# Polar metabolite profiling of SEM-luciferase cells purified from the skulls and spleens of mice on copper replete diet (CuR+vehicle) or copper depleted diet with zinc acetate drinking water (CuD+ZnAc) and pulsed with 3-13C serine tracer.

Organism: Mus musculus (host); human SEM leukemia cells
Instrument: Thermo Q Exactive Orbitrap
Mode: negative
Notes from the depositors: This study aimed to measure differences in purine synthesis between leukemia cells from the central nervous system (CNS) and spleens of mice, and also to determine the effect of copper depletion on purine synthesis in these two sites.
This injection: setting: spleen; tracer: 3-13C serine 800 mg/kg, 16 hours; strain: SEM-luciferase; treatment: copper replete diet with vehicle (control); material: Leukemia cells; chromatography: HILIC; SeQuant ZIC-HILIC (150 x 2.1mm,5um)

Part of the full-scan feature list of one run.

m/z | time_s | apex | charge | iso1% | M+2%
391.034 | 494 | 3.0e6 | - | - | -
353.994 | 494 | 1.6e6 | - | - | -
124.045 | 494 | 1.1e6 | - | - | -
86.001 | 496 | 3.6e6 | - | - | -
126.012 | 496 | 3.2e6 | - | - | -
406.010 | 496 | 1.7e6 | - | - | -
350.050 | 496 | 1.7e6 | - | - | -
831.132 | 496 | 1.2e6 | - | - | -
125.005 | 497 | 2.3e6 | - | - | -
557.144 | 500 | 1.5e6 | - | - | -
91.717 | 501 | 2.2e6 | - | - | -
86.001 | 502 | 4.1e6 | - | - | -
608.161 | 502 | 2.2e6 | - | - | -
73.030 | 502 | 2.0e6 | - | - | -
131.035 | 504 | 2.9e6 | - | - | -
117.008 | 507 | 2.0e6 | - | - | -
501.217 | 507 | 1.4e6 | - | - | -
139.004 | 508 | 1.2e6 | - | - | -
195.051 | 509 | 3.6e6 | - | - | -
161.046 | 509 | 3.3e6 | - | - | -
91.717 | 510 | 1.6e6 | - | - | -
72.993 | 510 | 1.6e6 | - | - | -
253.003 | 512 | 2.4e6 | - | - | -
354.066 | 512 | 2.2e6 | - | - | -
375.004 | 512 | 2.0e6 | - | - | -
349.043 | 512 | 1.3e6 | - | - | -
333.078 | 513 | 1.5e6 | - | - | -
175.058 | 514 | 3.3e6 | - | - | -
175.052 | 515 | 3.8e6 | - | - | -
337.079 | 515 | 2.3e6 | - | - | -
174.967 | 515 | 2.1e6 | - | - | -
389.014 | 515 | 1.9e6 | - | - | -
573.033 | 518 | 3.2e6 | - | - | -
174.995 | 518 | 3.2e6 | - | - | -
614.103 | 518 | 9.5e5 | - | - | -
489.086 | 520 | 3.9e6 | 1 | 35 | -
146.034 | 520 | 1.6e6 | - | - | -
369.058 | 520 | 1.3e6 | - | - | -
337.043 | 520 | 8.1e5 | - | - | -
322.079 | 521 | 3.6e6 | - | - | -
